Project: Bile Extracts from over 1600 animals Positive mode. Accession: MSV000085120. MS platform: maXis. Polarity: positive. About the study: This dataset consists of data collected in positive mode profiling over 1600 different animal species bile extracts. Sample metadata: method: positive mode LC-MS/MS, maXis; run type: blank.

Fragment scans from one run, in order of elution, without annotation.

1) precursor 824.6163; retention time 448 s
strong (>30%): 184.0712
medium (5-30%): 146.9806 185.0811 639.5380 764.5441
weak (<5%): 617.5267 822.5885

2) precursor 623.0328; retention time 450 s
strong (>30%): 477.9839 540.0101 558.0140 623.0296
medium (5-30%): 331.9511 393.9691 413.9707 455.9870 475.9852 541.0072

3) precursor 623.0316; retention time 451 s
strong (>30%): 477.9911 540.0034 558.0115 623.0285
medium (5-30%): 331.9510 393.9671 413.9783 415.9717 455.9847 475.9987

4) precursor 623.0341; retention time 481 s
strong (>30%): 455.9849 477.9892 540.0069 623.0338
medium (5-30%): 125.9919 289.9448 393.9727 415.9652 475.9806 558.0118

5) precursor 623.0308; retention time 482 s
strong (>30%): 477.9879 540.0080 623.0322
medium (5-30%): 331.9576 393.9655 413.9752 455.9855 476.0000 541.0050 558.0137

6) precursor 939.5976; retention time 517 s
strong (>30%): 939.5991
medium (5-30%): 146.9842
weak (<5%): 184.0742 200.9489 226.9504 270.9753 472.8989 749.4824 808.5858 937.6118

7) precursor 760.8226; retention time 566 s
strong (>30%): 184.0732
medium (5-30%): 158.9625 185.0794 216.9233 226.9505 270.9808 352.9002
weak (<5%): 200.9483

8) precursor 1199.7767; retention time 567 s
strong (>30%): 1199.7814
weak (<5%): 107.9676 226.9576 404.9435 430.9033 447.8953 516.9450 810.6063 858.6125 1197.7668

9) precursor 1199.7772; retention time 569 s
strong (>30%): 1199.7781
medium (5-30%): 158.9709 226.9519 270.9791 810.6031
weak (<5%): 135.0054 498.9152 556.8503 811.5970 884.7850

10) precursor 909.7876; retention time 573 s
strong (>30%): 226.9493
medium (5-30%): 146.9792 158.9634 200.9547 226.9149 270.9774 294.9323 336.9269 362.9229 430.9100

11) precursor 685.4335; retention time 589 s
strong (>30%): 685.4336

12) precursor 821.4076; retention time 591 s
strong (>30%): 685.4346 686.4284
medium (5-30%): 200.9586 216.9178 216.9326 218.9162 226.9520 270.9802 685.2851 687.4300

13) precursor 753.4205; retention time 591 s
strong (>30%): 226.9486 685.4297 686.4351
medium (5-30%): 200.9598 216.9208 218.9175 244.9788 270.9756 686.3682 687.4258

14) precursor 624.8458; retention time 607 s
strong (>30%): 216.9226 622.0317
medium (5-30%): 158.9651 226.9533 340.3545 393.9648 475.9874 540.0036 621.9095 623.0267

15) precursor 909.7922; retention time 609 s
strong (>30%): 226.9510 362.9324 430.9128
medium (5-30%): 158.9666 200.9514 227.9523 270.9771 294.9335 305.9804 363.9290

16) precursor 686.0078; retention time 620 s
strong (>30%): 135.0031 158.9631 200.9594 216.9252 226.9524 233.9256 260.9462 270.9748 617.4698 686.0044

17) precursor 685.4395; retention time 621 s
strong (>30%): 685.4371
weak (<5%): 158.9628 200.9574 216.9195 226.9474 243.9422 270.9510 294.9394 356.0707 617.4965

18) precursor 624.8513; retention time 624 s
strong (>30%): 622.0271
medium (5-30%): 158.9631 216.9184 218.9184 226.9495 455.9860 476.0053 540.0090 622.9742 623.0254

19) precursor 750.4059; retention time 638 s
strong (>30%): 709.3791 710.3926 711.3741
medium (5-30%): 134.9944 158.9682 216.9252 226.9482 270.9764 709.2538 712.3823

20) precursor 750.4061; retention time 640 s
strong (>30%): 709.3807 710.3846 711.3845
medium (5-30%): 135.0015 158.9696 226.9567 270.9769 693.3471 712.3132 712.3865

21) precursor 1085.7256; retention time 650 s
strong (>30%): 158.9637 226.9515
medium (5-30%): 158.9357 200.9349 227.9601 270.9708 472.8914 810.5708 810.5969 811.6047

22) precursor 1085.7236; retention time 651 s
strong (>30%): 158.9650 226.9502
medium (5-30%): 430.9091 472.9030 608.8731 610.9399 810.6154 811.5967 881.7502 882.7532

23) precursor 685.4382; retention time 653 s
strong (>30%): 685.4343
medium (5-30%): 366.0038 619.4896 619.5322

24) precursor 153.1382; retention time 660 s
strong (>30%): 153.1410
medium (5-30%): 109.0541 111.0943
weak (<5%): 96.0847 112.0804

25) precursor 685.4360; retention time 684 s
strong (>30%): 685.4387
medium (5-30%): 175.0374 597.2103 620.4567

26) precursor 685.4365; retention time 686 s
strong (>30%): 685.4357
medium (5-30%): 685.3138
weak (<5%): 685.2386

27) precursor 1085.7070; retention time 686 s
strong (>30%): 158.9639 226.9530
medium (5-30%): 270.9781 881.7547
weak (<5%): 362.9204 421.2271 474.9257 811.5878

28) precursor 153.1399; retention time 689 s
strong (>30%): 153.1384
medium (5-30%): 98.0857 125.1062
weak (<5%): 97.0730 111.0942 112.1083

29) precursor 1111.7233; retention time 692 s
strong (>30%): 158.9663 226.9541
medium (5-30%): 362.9066 406.9701 430.9044 498.8775 907.7717
weak (<5%): 226.9035 810.6085 908.7985

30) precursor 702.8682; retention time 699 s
strong (>30%): 158.9627 226.9510
medium (5-30%): 294.9348 362.9284 430.9051
weak (<5%): 129.9954 226.9043

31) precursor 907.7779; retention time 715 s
strong (>30%): 226.9510 362.9159 907.7670
medium (5-30%): 158.9673 226.9054 430.9139 498.9064 601.5189 603.5397 626.5170

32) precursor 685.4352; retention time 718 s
strong (>30%): 685.4333
medium (5-30%): 276.0579
weak (<5%): 226.9450

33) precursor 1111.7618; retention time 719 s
strong (>30%): 158.9623 226.9526
medium (5-30%): 228.9589 362.9254 430.9179 498.9069
weak (<5%): 634.8818 907.7529

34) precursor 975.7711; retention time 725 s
strong (>30%): 226.9522 362.9228 430.9131 907.7792 908.7917
medium (5-30%): 226.9076 294.9351 498.9078 909.7758 975.7828

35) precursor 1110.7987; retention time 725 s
strong (>30%): 158.9642 226.9508 430.9100
medium (5-30%): 362.9045 362.9304 431.9204 498.9068 566.8979 770.8489 907.7394

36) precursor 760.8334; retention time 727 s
strong (>30%): 158.9630 184.0726 216.9252 226.9471
medium (5-30%): 200.9481 218.8820 270.9728 354.8897 406.9449 757.3727

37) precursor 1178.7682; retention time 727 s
strong (>30%): 226.9509 430.9129
medium (5-30%): 158.9641 200.9331 294.9429 362.9240 498.8986 540.8908 810.5953 908.7840

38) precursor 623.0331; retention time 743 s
strong (>30%): 477.9887 540.0047 558.0193 623.0310
medium (5-30%): 351.9641 393.9677 413.9767 415.9716 455.9794 475.9933

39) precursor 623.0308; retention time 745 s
strong (>30%): 477.9885 540.0041 558.0153 623.0355
medium (5-30%): 331.9554 393.9651 413.9710 415.9742 455.9883 475.9853

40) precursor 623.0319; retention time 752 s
strong (>30%): 477.9879 540.0049 558.0177 623.0320
medium (5-30%): 331.9523 393.9695 413.9781 415.9692 455.9852 475.9940

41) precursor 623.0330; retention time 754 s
strong (>30%): 477.9868 540.0054 558.0159 623.0318
medium (5-30%): 331.9517 393.9705 413.9792 415.9715 455.9881 475.9930

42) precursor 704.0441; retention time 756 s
strong (>30%): 644.0053
medium (5-30%): 474.8828 621.9901 643.9105 645.0032 645.0411

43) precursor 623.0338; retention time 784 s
strong (>30%): 477.9902 540.0068 558.0167 623.0315
medium (5-30%): 331.9530 393.9695 413.9777 455.9875 475.9924 541.0068

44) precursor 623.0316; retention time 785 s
strong (>30%): 477.9896 540.0061 558.0164 623.0311
medium (5-30%): 331.9556 393.9702 413.9725 415.9701 455.9857 475.9949

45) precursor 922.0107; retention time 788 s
strong (>30%): 922.0145
weak (<5%): 553.3620 565.9755 622.0241 790.0046

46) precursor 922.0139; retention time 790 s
strong (>30%): 922.0150
medium (5-30%): 274.9451 622.9995
weak (<5%): 498.8918

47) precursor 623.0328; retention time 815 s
strong (>30%): 477.9896 540.0066 558.0198 623.0311
medium (5-30%): 393.9718 413.9774 415.9733 455.9895 475.9941 541.0115

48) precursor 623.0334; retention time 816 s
strong (>30%): 477.9876 540.0065 558.0169 623.0320
medium (5-30%): 331.9554 393.9701 413.9792 415.9709 455.9878 475.9948

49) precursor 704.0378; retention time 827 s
strong (>30%): 644.0134
medium (5-30%): 102.9686 359.0318 511.4145 601.9349 602.0298 643.8141 643.8746 643.9215 645.0082
